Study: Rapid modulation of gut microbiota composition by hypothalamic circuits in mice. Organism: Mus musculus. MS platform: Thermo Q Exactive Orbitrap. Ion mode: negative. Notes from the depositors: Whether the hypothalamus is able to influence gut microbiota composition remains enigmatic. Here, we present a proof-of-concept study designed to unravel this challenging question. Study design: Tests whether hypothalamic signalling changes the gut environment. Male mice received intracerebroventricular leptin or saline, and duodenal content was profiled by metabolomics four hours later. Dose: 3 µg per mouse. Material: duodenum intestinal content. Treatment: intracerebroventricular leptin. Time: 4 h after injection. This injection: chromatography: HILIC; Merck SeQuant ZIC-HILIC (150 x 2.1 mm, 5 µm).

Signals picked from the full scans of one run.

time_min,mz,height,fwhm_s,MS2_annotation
7.30,348.087,2.7e6,16,
7.30,197.067,2.1e6,13,
7.30,151.062,1.8e6,13,
7.30,288.619,1.7e6,13,
7.30,128.037,1.6e6,39,
7.30,199.997,1.5e6,13,
7.30,139.008,1.4e6,13,
7.30,331.034,1.1e6,13,
7.36,267.074,9.3e7,13,
7.36,61.988,3.1e6,29,
7.36,313.079,3.0e6,13,C11H13N4O7-
7.36,115.005,1.2e6,42,
7.36,495.119,1.1e6,16,
7.36,135.032,9.8e5,16,
7.36,191.021,9.5e5,49,
7.41,133.016,2.1e7,52,
7.47,553.101,6.6e6,16,
7.47,183.034,1.9e6,10,
7.47,283.078,1.4e6,16,
7.47,786.532,1.3e6,20,
7.47,266.088,1.2e6,13,
7.52,175.026,1.1e7,13,C6H7O6-
7.58,124.993,2.9e7,13,
7.58,530.279,7.4e6,13,
7.58,317.019,6.2e6,13,
7.58,301.023,1.8e6,13,
7.58,145.015,1.7e6,49,
7.58,126.989,1.2e6,13,
7.58,619.291,1.1e6,10,
7.58,152.003,9.8e5,13,
7.58,325.108,9.4e5,13,
7.63,91.004,1.4e8,13,
7.63,226.997,1.5e7,23,
7.63,254.016,1.5e7,26,
7.63,89.025,7.4e6,16,
7.63,61.988,4.4e6,20,
7.63,126.937,1.2e6,68,
7.63,105.020,1.2e6,71,
7.63,229.998,1.2e6,78,
7.63,236.005,9.5e5,29,
7.69,476.278,3.0e6,13,
7.69,132.869,1.8e6,32,
7.69,229.156,1.6e6,16,
7.69,134.866,9.0e5,36,
7.74,91.007,1.1e6,46,
7.79,175.026,4.7e8,13,
7.79,351.057,4.9e7,10,C12H15O12-
7.79,480.310,2.7e7,13,
7.79,238.021,1.3e7,16,
7.79,309.046,4.9e6,16,
7.79,478.294,4.7e6,13,LPE 18:1; C23H46NO7P [M-H]-
7.79,115.005,3.7e6,16,
7.79,289.018,1.6e6,16,
7.79,599.320,1.2e6,10,LPI 18:0; C27H53O12P [M-H]-
7.85,91.004,1.5e8,23,
7.85,452.278,1.4e7,10,LPE 16:0; C21H44NO7P [M-H]-
7.85,117.021,4.3e6,55,
7.85,211.002,3.9e6,19,
7.85,266.088,1.1e6,23,
7.90,466.330,1.2e6,10,
7.90,227.141,9.0e5,13,
7.95,195.052,1.4e6,55,
7.95,204.125,9.2e5,10,
7.95,231.932,8.5e5,13,
8.01,301.024,5.4e6,10,
8.01,288.619,4.1e6,10,
8.01,578.247,1.0e6,10,
8.01,314.209,9.8e5,13,
8.01,91.007,9.4e5,39,
8.06,91.004,1.5e8,30,
8.06,124.993,1.2e7,13,
8.12,854.595,1.0e6,13,
8.17,826.562,4.2e6,13,
8.17,382.101,2.1e6,10,C14H16N5O8-
8.23,215.141,1.2e6,10,
8.29,300.193,3.3e6,13,
8.29,830.593,1.7e6,16,PC 36:2; C44H84NO8P [M+HCOO]-
8.29,627.374,1.2e6,13,
8.34,164.073,6.6e6,13,
8.34,802.563,4.1e6,16,PC 34:2; C42H80NO8P [M+HCOO]-
8.34,344.219,9.4e5,13,
8.45,89.025,5.1e6,23,
8.45,295.609,1.6e6,22,
8.50,194.104,6.6e7,16,
8.50,228.994,1.7e7,52,
8.55,130.089,6.9e6,13,
8.55,61.988,1.2e6,26,
8.61,89.025,6.5e6,71,
8.61,266.088,3.1e6,13,
8.61,286.177,1.5e6,16,
8.61,220.083,1.2e6,13,
8.61,235.109,1.1e6,10,
8.61,371.230,8.9e5,16,
8.66,91.004,1.5e8,62,
8.66,182.989,2.5e7,52,
8.66,112.987,5.7e6,48,
8.66,364.188,1.5e6,10,
8.66,117.021,1.4e6,35,
8.66,105.020,1.2e6,45,
8.66,283.078,1.2e6,13,
8.72,201.125,7.4e6,10,
8.72,330.204,1.7e6,13,
8.72,437.217,1.5e6,19,
8.72,401.241,1.3e6,16,
8.72,366.180,1.2e6,13,
8.72,235.073,1.0e6,10,
8.72,237.101,9.8e5,10,
8.77,167.022,3.5e7,13,
8.77,747.567,4.7e6,13,
8.77,202.999,1.0e6,10,
8.77,316.188,9.2e5,13,
8.82,737.538,1.4e6,13,
8.88,80.975,1.3e7,10,
8.88,414.236,6.7e6,10,C18H32N5O6-
8.88,450.212,3.8e6,10,C18H33ClN5O6-
8.88,235.109,2.0e6,13,
8.88,578.302,1.0e6,10,
8.93,256.060,3.8e7,13,
8.93,82.972,7.4e6,13,
8.93,217.049,5.9e6,10,
8.93,175.026,5.0e6,29,C6H7O6-
8.93,554.303,3.7e6,13,
8.93,564.331,2.5e6,10,LPC 18:2; C26H50NO7P [M+HCOO]-
8.93,357.089,2.5e6,26,
8.93,344.183,1.6e6,13,
8.93,70.946,1.4e6,13,
8.93,556.300,1.1e6,10,
8.93,415.220,1.0e6,13,
8.98,231.135,2.2e6,13,
8.98,267.111,8.7e5,13,
9.04,296.617,4.5e7,10,
9.04,558.334,8.1e6,10,
9.04,594.242,7.4e6,13,
9.04,568.362,4.8e6,10,LPC 18:0; C26H54NO7P [M+HCOO]-
9.04,297.615,2.7e6,13,
9.04,556.318,1.5e6,13,
9.04,566.348,9.6e5,10,
9.10,530.302,2.8e7,13,
9.10,540.330,1.5e7,13,LPC 16:0; C24H50NO7P [M+HCOO]-
9.10,93.009,1.2e6,16,
9.15,80.975,5.4e7,16,
9.15,245.043,7.2e6,29,
9.15,148.045,2.8e6,10,
9.15,184.021,2.8e6,10,
9.15,218.966,2.7e6,55,
9.15,265.119,1.6e6,13,
9.15,308.138,8.8e5,20,
9.15,272.161,8.6e5,20,
9.20,217.049,6.6e6,13,
9.20,70.946,4.6e6,10,
9.20,208.935,3.7e6,13,
9.20,219.046,2.1e6,13,
9.20,89.970,1.7e6,10,
9.20,210.932,1.4e6,20,
9.26,140.977,3.8e6,13,
9.26,142.974,3.5e6,13,
9.26,72.943,3.4e6,16,
9.26,195.977,3.0e6,10,
9.26,87.973,2.7e6,16,
9.26,193.980,2.4e6,10,
9.26,197.974,1.5e6,10,
9.26,144.971,1.1e6,10,
9.26,125.948,8.5e5,10,
9.31,80.975,6.4e7,39,
9.31,215.034,6.1e7,16,
9.31,201.803,1.2e6,16,
9.36,197.809,1.2e7,13,
9.36,195.812,9.0e6,13,
9.36,255.822,3.8e6,16,
9.36,257.819,3.6e6,16,
9.36,259.130,2.6e6,16,
9.36,316.188,1.7e6,10,
9.36,352.164,1.4e6,13,
9.36,259.816,1.3e6,16,
9.42,160.843,3.2e7,20,
9.42,164.837,9.8e6,20,
9.42,158.848,1.8e6,29,
9.42,132.869,9.7e5,97,
9.48,187.110,4.0e6,16,
9.48,373.209,2.0e6,13,C16H29N4O6-
9.48,128.037,1.6e6,26,
9.48,134.019,1.5e6,16,
9.48,409.186,1.1e6,16,
9.48,187.862,1.1e6,16,
9.48,115.005,1.0e6,20,
9.53,221.094,2.8e6,13,
9.58,226.997,4.6e6,36,
9.58,293.114,1.3e6,13,
9.58,208.935,1.3e6,16,
9.58,126.937,1.1e6,83,
9.64,91.004,1.7e8,39,
9.64,133.016,5.8e7,58,
9.64,61.988,5.9e6,39,
9.64,116.073,1.8e6,16,
9.64,105.020,1.5e6,51,
9.64,245.114,1.0e6,16,
9.64,385.209,9.2e5,13,
9.64,128.934,8.5e5,80,
9.69,305.018,2.4e6,13,
9.69,379.176,2.3e6,13,
9.69,343.199,2.2e6,13,
9.69,231.135,1.6e6,23,
9.74,80.975,2.5e7,22,
9.74,164.837,4.7e6,13,
9.74,217.120,4.6e6,19,
9.74,117.021,2.9e6,16,
9.74,251.104,1.7e6,10,
9.74,244.130,1.7e6,13,
9.74,258.146,1.7e6,13,
9.74,150.024,1.3e6,13,
9.74,219.081,9.4e5,16,
9.80,255.822,1.8e6,19,
9.80,257.819,1.7e6,19,
9.85,215.034,1.6e7,13,
9.85,124.009,2.8e6,13,
9.90,180.068,2.2e7,10,
9.90,225.062,1.1e7,13,
9.90,179.057,6.6e6,13,
9.90,89.025,5.7e6,96,
9.90,242.052,2.6e6,13,
9.90,288.156,1.7e6,13,
9.90,190.095,1.6e6,10,
9.90,322.141,9.8e5,16,
9.90,226.073,9.3e5,10,
9.90,161.047,8.9e5,13,
9.96,117.021,3.2e6,19,
9.96,130.089,2.2e6,25,
9.96,195.052,9.0e5,60,
9.96,529.262,8.5e5,16,
10.01,111.021,1.3e6,51,
10.01,140.987,9.9e5,77,
10.01,297.146,8.8e5,13,
10.06,251.104,1.5e6,13,
10.06,152.050,1.0e6,13,
10.06,245.984,1.0e6,28,
10.11,174.042,1.2e6,16,
10.17,134.019,2.2e6,32,
10.17,315.168,1.2e6,13,
10.17,487.252,1.1e6,13,
10.22,182.997,2.9e6,16,
10.22,101.025,2.6e6,16,
10.22,115.005,1.3e6,28,
10.27,231.932,1.2e7,41,
10.27,152.997,2.0e6,10,
10.27,187.943,1.2e6,38,
10.27,232.931,1.2e6,38,
10.27,337.044,1.0e6,13,C10H14N2O9P-
10.27,114.057,8.5e5,16,
10.32,91.004,2.0e8,48,
10.32,92.008,4.5e6,60,
10.32,128.037,2.7e6,67,
10.32,173.010,1.1e6,77,
10.38,254.982,1.1e7,19,
10.38,185.023,3.0e6,13,
10.43,173.094,1.5e6,13,
10.48,366.080,2.4e6,9,
10.48,148.045,1.9e6,70,
10.48,164.073,1.6e6,102,
10.48,288.156,1.6e6,13,
10.48,120.014,1.2e6,25,
10.54,190.019,9.5e5,22,
10.59,206.104,1.9e6,19,
10.64,217.120,2.2e6,9,
10.64,82.972,2.0e6,19,
10.64,301.152,8.5e5,19,
10.80,128.961,1.1e8,19,
10.80,296.882,5.8e6,13,
10.80,212.922,5.6e6,13,
10.80,380.844,2.6e6,13,
10.80,464.805,8.7e5,13,
10.91,207.969,1.4e7,10,
10.96,124.009,2.9e8,13,
10.96,92.008,4.8e6,77,
10.96,125.008,2.3e6,10,
10.96,125.006,9.1e5,13,
11.12,61.988,4.9e6,13,
11.12,231.932,3.6e6,16,
11.12,135.031,3.0e6,16,
11.12,331.162,2.0e6,10,
11.12,304.151,1.6e6,10,C12H22N3O6-
11.12,126.937,1.0e6,16,
11.12,274.141,1.0e6,10,
11.12,160.063,9.3e5,13,
11.12,345.178,8.9e5,13,
11.12,105.020,8.8e5,22,
11.17,118.052,9.3e7,13,
11.17,133.016,6.1e7,19,C4H5O5-
11.17,123.063,1.1e7,13,
11.17,88.041,3.9e6,10,
11.17,74.025,3.4e6,13,
11.17,215.104,2.8e6,10,
11.17,91.002,1.4e6,57,
11.17,115.005,1.2e6,16,
11.17,186.039,1.2e6,10,
11.17,72.009,1.1e6,13,
11.17,196.029,1.0e6,10,
11.28,130.063,9.7e7,13,
11.28,88.041,2.4e7,9,
11.28,176.069,2.2e6,13,
11.28,198.050,1.1e6,16,
11.28,131.060,1.0e6,13,
11.33,245.043,7.4e6,13,C6H14O8P-
11.33,110.987,4.1e6,9,
11.39,203.104,9.5e5,9,
11.44,159.079,5.0e6,13,
11.44,108.014,3.3e6,13,
11.44,389.168,8.9e5,13,
11.44,221.061,8.4e5,9,
11.49,91.004,2.1e8,61,
11.49,115.005,8.6e5,13,
11.54,146.047,1.3e8,10,
11.54,128.037,6.3e6,13,
11.54,214.034,5.6e6,13,
11.54,152.061,2.6e6,10,
11.54,168.029,1.0e6,13,
11.60,306.076,9.2e6,13,
11.60,328.058,4.2e6,10,
11.60,236.016,2.9e6,13,
11.60,396.046,2.2e6,10,
11.60,304.003,1.5e6,10,
11.65,112.987,2.1e8,19,
11.65,180.974,4.5e7,19,
11.65,248.961,4.4e7,19,
11.65,316.948,2.6e7,13,
11.65,384.935,1.4e7,13,
11.65,452.923,7.6e6,13,
11.65,520.909,4.5e6,13,
11.65,588.898,2.9e6,13,
11.65,656.886,1.8e6,13,
11.71,225.062,2.0e6,16,
11.71,112.991,1.5e6,19,
11.71,724.874,1.0e6,13,
11.81,281.037,2.4e6,10,
11.81,112.053,2.0e6,32,
11.87,145.063,1.7e7,13,
11.87,213.050,6.5e6,10,
11.87,323.029,9.1e5,13,
11.97,91.002,1.4e6,35,
12.02,131.048,2.7e7,13,
12.02,104.036,1.2e7,16,
12.02,61.988,2.1e6,10,
12.02,172.024,1.8e6,13,
12.02,199.034,1.3e6,13,
12.02,189.089,1.3e6,10,
12.02,108.044,9.2e5,13,
12.08,231.018,4.4e6,10,
12.08,171.007,2.5e6,16,
12.13,137.042,1.3e6,13,
12.24,91.004,2.0e8,29,
12.24,89.025,5.0e6,67,
12.24,219.099,1.7e6,13,
12.29,359.169,1.6e6,13,
12.40,146.967,1.3e6,32,
12.51,61.988,4.0e6,52,
12.51,118.052,2.1e6,16,
12.51,175.073,1.7e6,20,
12.56,91.004,2.0e8,32,
12.56,131.084,1.9e6,10,
12.56,237.084,1.1e6,10,
12.62,174.089,8.1e6,10,
12.72,214.049,2.3e7,13,
12.78,92.008,4.6e6,13,
12.78,118.052,2.1e6,19,
12.83,312.109,9.4e5,13,
12.83,232.094,9.2e5,13,
12.94,133.016,1.9e7,77,
12.94,96.970,2.4e6,29,
12.94,195.052,1.4e6,87,
12.99,205.084,1.9e6,23,
12.99,216.099,9.0e5,13,
13.04,131.047,8.9e5,13,
13.10,92.008,4.9e6,35,
13.15,231.932,2.1e6,55,
13.21,61.988,4.6e6,13,
13.26,146.967,1.0e6,26,
13.31,112.053,2.8e6,109,
13.31,245.984,1.0e6,61,
13.31,267.146,9.8e5,13,
13.47,91.004,2.0e8,13,
13.47,302.101,7.2e7,13,
13.47,242.080,7.3e6,13,
13.47,559.205,4.0e6,13,
13.53,93.009,2.1e6,96,
13.58,91.004,2.0e8,16,
13.63,161.058,9.8e5,13,
13.79,61.988,4.5e6,13,
13.95,191.068,2.7e6,13,
13.95,112.053,2.6e6,22,
13.95,91.002,1.6e6,64,
13.95,232.094,9.8e5,13,
14.01,118.052,2.4e6,87,
14.01,146.967,2.1e6,22,
14.01,231.932,1.4e6,61,
14.17,91.004,2.0e8,35,
14.17,61.988,5.5e6,45,
14.33,112.053,3.1e6,19,
14.33,146.967,2.3e6,26,
14.65,91.004,2.2e8,48,
14.65,228.065,2.0e7,19,
14.65,168.044,3.0e6,19,
